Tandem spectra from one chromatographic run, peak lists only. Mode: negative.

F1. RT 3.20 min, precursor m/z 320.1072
strong (>30%): 46.998 144.861 146.869

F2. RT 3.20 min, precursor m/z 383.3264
strong (>30%): 383.328
medium (5-30%): 114.039 125.948 200.073 223.951 262.090 339.338

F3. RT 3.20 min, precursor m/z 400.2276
strong (>30%): 74.026 84.043 114.057 240.084 282.092 305.223 322.235 322.250 366.224 383.308 383.333

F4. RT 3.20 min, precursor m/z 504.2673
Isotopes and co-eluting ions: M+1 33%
strong (>30%): 227.201 452.260
medium (5-30%): 227.182 307.264 486.022

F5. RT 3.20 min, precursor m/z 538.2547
strong (>30%): 281.245 478.293 480.301
medium (5-30%): 94.923 196.037 214.035 253.983 282.253 283.252 284.267 414.104 432.098 452.275 464.086 478.237 480.320 481.306 536.250

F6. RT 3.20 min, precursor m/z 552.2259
strong (>30%): 281.248 478.293 478.305 480.305
medium (5-30%): 150.877 253.981 258.918 270.799 283.264 477.196 478.262 479.295 538.244

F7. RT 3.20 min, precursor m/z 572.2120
strong (>30%): 150.882 197.954 253.979 281.250 301.988 444.221 462.975 478.296 536.244

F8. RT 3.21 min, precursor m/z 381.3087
strong (>30%): 74.022 87.973 116.049 145.098 319.222

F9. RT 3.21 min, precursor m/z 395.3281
strong (>30%): 125.062 381.316

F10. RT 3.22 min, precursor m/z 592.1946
strong (>30%): 92.927 281.240 478.286 478.308
medium (5-30%): 212.832 266.806 268.800 281.271 284.774 326.755 464.294

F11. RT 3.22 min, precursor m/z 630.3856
strong (>30%): 630.382
medium (5-30%): 283.245
weak (<5%): 127.045 181.062 226.215 264.784 281.250 283.228 319.177 324.749 354.265 586.400

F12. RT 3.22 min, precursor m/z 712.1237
strong (>30%): 630.382
medium (5-30%): 92.924 150.879 152.886 536.260 596.244 631.374

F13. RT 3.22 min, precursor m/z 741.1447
strong (>30%): 165.020 630.378
medium (5-30%): 92.923 152.884 165.006 357.064 536.240 654.323 712.357

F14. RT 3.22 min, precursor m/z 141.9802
strong (>30%): 97.932
medium (5-30%): 76.026

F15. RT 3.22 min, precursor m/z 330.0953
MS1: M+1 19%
strong (>30%): 87.973 89.971 97.928 125.947 142.973 195.970 257.905 258.922

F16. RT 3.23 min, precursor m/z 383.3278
strong (>30%): 383.325
medium (5-30%): 125.093 142.968 145.105 339.327

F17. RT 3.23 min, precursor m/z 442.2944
strong (>30%): 226.217 407.323 407.335 412.270
medium (5-30%): 143.081 266.084 268.119 309.081 327.032

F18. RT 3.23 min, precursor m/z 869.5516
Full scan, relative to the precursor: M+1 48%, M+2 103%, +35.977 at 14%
strong (>30%): 747.504 834.525 869.542
medium (5-30%): 419.246 835.516 835.540
weak (<5%): 327.230 329.247 437.274 721.458 748.469 808.504 808.528 834.444

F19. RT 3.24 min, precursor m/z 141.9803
strong (>30%): 97.934

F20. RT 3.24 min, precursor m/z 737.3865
strong (>30%): 737.381
medium (5-30%): 255.231 257.245 687.543

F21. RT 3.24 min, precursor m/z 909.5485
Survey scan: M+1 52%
strong (>30%): 909.540
medium (5-30%): 907.524
weak (<5%): 581.290 897.528 906.648 906.682

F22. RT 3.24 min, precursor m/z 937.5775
strong (>30%): 911.555
medium (5-30%): 909.523 912.543
weak (<5%): 909.591

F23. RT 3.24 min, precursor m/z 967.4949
strong (>30%): 911.542
medium (5-30%): 909.511 909.557 912.573 931.448 937.505 937.544 937.634 967.492
weak (<5%): 907.516 908.498 908.668 910.520 912.488 912.522 931.423 931.496 938.538

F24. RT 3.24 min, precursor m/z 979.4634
strong (>30%): 911.559 943.495
medium (5-30%): 78.968 639.236 639.257 657.234 657.248 805.969 909.519 909.545 912.594 941.463 941.528 944.457 944.501 967.452 967.492 967.540

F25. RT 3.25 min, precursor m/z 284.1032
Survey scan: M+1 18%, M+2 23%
strong (>30%): 92.929 94.923 116.055

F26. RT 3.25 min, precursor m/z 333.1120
strong (>30%): 128.037
medium (5-30%): 42.001 46.994 58.026 84.044 142.064 149.065 150.048 150.062 164.056 165.053 183.100 241.064 258.913 258.926 259.078 272.102 297.105

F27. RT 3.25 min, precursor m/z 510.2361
strong (>30%): 128.037 255.231 297.097 450.259 452.274
medium (5-30%): 196.029 198.059 241.067 253.211 253.222 253.235 260.793 284.087

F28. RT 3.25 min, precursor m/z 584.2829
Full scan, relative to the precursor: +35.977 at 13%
strong (>30%): 486.263 518.317
medium (5-30%): 92.927 255.229 262.113 262.131 402.234 410.204 452.256 510.227 519.296 548.304 548.324

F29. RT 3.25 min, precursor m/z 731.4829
strong (>30%): 262.120 391.227 417.229 452.256 518.282 518.317 548.311 645.446 671.205 673.460 673.489 673.522

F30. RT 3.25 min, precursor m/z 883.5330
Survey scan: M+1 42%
strong (>30%): 883.532

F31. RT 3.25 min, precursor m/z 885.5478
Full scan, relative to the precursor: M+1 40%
strong (>30%): 885.542
medium (5-30%): 883.523

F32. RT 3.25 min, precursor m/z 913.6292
strong (>30%): 885.542
weak (<5%): 886.546

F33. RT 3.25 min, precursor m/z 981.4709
strong (>30%): 885.554 913.562
medium (5-30%): 886.546 914.595 943.477 945.498
weak (<5%): 417.246 581.297 657.255 659.220 697.338 910.685 914.514 914.620 942.541 943.434 943.525 981.458

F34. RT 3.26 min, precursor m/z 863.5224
strong (>30%): 673.471 760.499
medium (5-30%): 78.958 152.992 241.008 242.012 255.234 281.238 391.213 391.230 392.209 417.220 418.234 419.249 674.467 761.499 761.526 860.817

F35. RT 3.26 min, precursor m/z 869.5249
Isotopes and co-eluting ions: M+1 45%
strong (>30%): 863.540 869.521
weak (<5%): 241.006 267.224 333.875 673.468 760.468 760.499 862.532 864.543

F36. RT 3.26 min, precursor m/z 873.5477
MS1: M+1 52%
strong (>30%): 871.519 873.540
weak (<5%): 869.488 869.512

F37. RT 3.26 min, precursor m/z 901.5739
strong (>30%): 881.516 901.562
medium (5-30%): 871.507 873.544 882.496
weak (<5%): 873.590 874.517 874.533 882.459 882.538

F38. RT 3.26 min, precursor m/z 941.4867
strong (>30%): 883.519 901.570 941.480
medium (5-30%): 655.261 873.561 881.511 902.575
weak (<5%): 298.968 355.027 637.237 659.191 659.228 677.229 871.502 882.509 884.518 884.560 902.532

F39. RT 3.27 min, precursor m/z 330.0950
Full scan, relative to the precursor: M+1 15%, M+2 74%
strong (>30%): 70.944 87.971 89.968 96.920 108.017 142.973 144.959 151.024 158.059 257.921 258.908 258.940

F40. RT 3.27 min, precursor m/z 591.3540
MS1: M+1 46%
strong (>30%): 591.354
medium (5-30%): 87.978 573.333

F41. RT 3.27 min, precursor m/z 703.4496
strong (>30%): 591.334 703.444
medium (5-30%): 264.777 391.208 592.339 645.472

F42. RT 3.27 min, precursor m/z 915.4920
strong (>30%): 891.582 915.483
medium (5-30%): 855.515 857.505 897.495
weak (<5%): 391.010 629.235 659.199 659.220 677.218 677.243 855.552 856.477 857.452 858.505 890.588 891.435 891.456

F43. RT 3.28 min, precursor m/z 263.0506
strong (>30%): 46.996 125.999 144.869
medium (5-30%): 41.998 74.022 95.019 122.979 135.058 169.054

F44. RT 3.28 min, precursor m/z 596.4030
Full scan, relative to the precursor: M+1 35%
strong (>30%): 596.398
medium (5-30%): 145.064 303.976 465.306 560.239
weak (<5%): 113.020 126.018 127.043 130.082 140.078 266.214 281.247 283.225 283.244 337.252 350.275 355.981 412.270

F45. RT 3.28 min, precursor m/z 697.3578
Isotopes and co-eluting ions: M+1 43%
strong (>30%): 596.398 697.363
medium (5-30%): 127.047 144.974 279.238 391.230 392.980 417.229 419.234 517.000 552.398 597.280 597.404

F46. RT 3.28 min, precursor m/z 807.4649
strong (>30%): 391.224 596.384 596.409 697.337 698.377 719.485 720.453 721.499
medium (5-30%): 435.252 697.452 721.423 721.461

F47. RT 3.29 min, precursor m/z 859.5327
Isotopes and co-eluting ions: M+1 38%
strong (>30%): 859.531
medium (5-30%): 857.513
weak (<5%): 241.016 856.810

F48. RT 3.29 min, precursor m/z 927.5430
strong (>30%): 859.526
weak (<5%): 857.501 860.532 927.533

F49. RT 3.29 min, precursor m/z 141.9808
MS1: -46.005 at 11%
strong (>30%): 97.932

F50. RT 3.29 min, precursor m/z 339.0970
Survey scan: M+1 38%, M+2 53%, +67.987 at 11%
strong (>30%): 252.103

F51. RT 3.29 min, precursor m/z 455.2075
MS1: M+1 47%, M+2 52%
strong (>30%): 129.064 199.178 419.220

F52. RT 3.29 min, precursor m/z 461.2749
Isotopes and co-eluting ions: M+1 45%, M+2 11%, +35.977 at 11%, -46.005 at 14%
strong (>30%): 87.973 140.972 142.973 193.975 195.972 417.286
medium (5-30%): 123.938 144.971 164.077 176.947 246.980 248.978 250.977 299.991 301.968 301.998 356.970 375.102

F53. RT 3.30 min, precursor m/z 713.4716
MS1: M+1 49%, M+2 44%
strong (>30%): 713.478
medium (5-30%): 193.977
weak (<5%): 140.984 164.076 677.463 711.202

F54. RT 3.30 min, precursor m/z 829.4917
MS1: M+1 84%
strong (>30%): 645.436 732.474 782.495 829.494
medium (5-30%): 391.213 391.233 645.471 646.464 695.439 695.480 713.474 732.432 733.475 733.505 782.416 782.546 783.505

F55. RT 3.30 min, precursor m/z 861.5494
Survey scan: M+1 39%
strong (>30%): 861.542
weak (<5%): 831.503

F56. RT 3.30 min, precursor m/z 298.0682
strong (>30%): 92.924 110.061 129.104 152.070 154.050 244.082

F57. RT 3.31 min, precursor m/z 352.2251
strong (>30%): 144.873 291.207

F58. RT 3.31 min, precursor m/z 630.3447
strong (>30%): 291.205 308.234 352.221 571.265 630.339
medium (5-30%): 122.971 140.985 239.203 251.211 290.223 308.219 324.756 340.218 352.242

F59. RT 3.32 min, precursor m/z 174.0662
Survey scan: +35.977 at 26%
strong (>30%): 130.051 131.034 157.038 158.048 172.052

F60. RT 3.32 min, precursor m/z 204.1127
strong (>30%): 128.049 130.069 158.057

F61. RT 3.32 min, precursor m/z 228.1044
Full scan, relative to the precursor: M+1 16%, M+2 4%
strong (>30%): 43.000 56.982 57.975 114.038 184.117
medium (5-30%): 57.981 95.023 102.003 126.005 127.002 148.030

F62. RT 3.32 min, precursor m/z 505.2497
strong (>30%): 154.059

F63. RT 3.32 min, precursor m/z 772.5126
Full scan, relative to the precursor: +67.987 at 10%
strong (>30%): 685.470 772.503
medium (5-30%): 281.242 417.229 417.249 435.240 671.456 685.503 728.505 770.076

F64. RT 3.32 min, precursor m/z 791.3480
strong (>30%): 417.237 676.504 685.470 685.496 704.502 711.310 711.347 711.362 712.330 755.357 755.400 772.511 772.538 791.339

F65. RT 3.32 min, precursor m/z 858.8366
strong (>30%): 241.021 255.231 791.478 791.501 856.846
medium (5-30%): 222.992 241.003 303.230 305.237 391.208 529.063 553.263 686.463 755.357 772.480 791.399 791.438 791.549

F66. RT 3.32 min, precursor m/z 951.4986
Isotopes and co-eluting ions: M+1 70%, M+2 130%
strong (>30%): 858.517 859.522
weak (<5%): 858.447 891.455 951.487

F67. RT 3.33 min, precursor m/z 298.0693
strong (>30%): 92.054 92.927 110.057 110.066 124.043 152.070 154.050 212.053 241.019

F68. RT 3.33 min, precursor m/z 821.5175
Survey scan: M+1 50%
strong (>30%): 673.486 760.503 821.517
medium (5-30%): 391.219 645.432 732.459 761.507
weak (<5%): 255.216 255.232 281.262 283.256 405.236 417.252 419.255 674.467 674.511 732.429 732.482

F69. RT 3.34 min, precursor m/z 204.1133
strong (>30%): 128.046 130.064 132.093 158.057

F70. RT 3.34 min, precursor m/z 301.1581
strong (>30%): 42.998 74.030 92.923 110.032 114.034 116.044 128.061 154.033 159.093 172.041 258.066

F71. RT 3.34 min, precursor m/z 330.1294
strong (>30%): 72.942 87.972 89.968 92.925 125.945 142.978 158.056 257.919 258.924

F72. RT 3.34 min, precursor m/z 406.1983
strong (>30%): 130.090 140.971 186.055 195.110 376.175 388.882

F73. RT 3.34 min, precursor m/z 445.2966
strong (>30%): 129.104 130.080 195.966 197.968 248.976 303.974 376.197 383.291 401.297 409.211 409.334 409.976

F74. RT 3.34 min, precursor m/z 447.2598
strong (>30%): 134.038 174.058 294.970 301.080 311.901 401.319 429.094 445.137 447.256

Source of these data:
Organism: Homo sapiens
MS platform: ABI Sciex 6600 TripleTOF
Preparation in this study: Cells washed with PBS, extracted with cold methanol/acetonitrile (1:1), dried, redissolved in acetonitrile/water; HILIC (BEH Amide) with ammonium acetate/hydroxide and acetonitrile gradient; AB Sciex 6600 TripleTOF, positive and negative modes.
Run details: genotype: circLARP2 knockout; strain: PLC/PRF/5 (PLC) hepatocellular carcinoma cell line; material: Cultured cells; chromatography: HILIC; ACQUITY UPLC BEH Amide (100 x 2.1mm,1.7um)
Study: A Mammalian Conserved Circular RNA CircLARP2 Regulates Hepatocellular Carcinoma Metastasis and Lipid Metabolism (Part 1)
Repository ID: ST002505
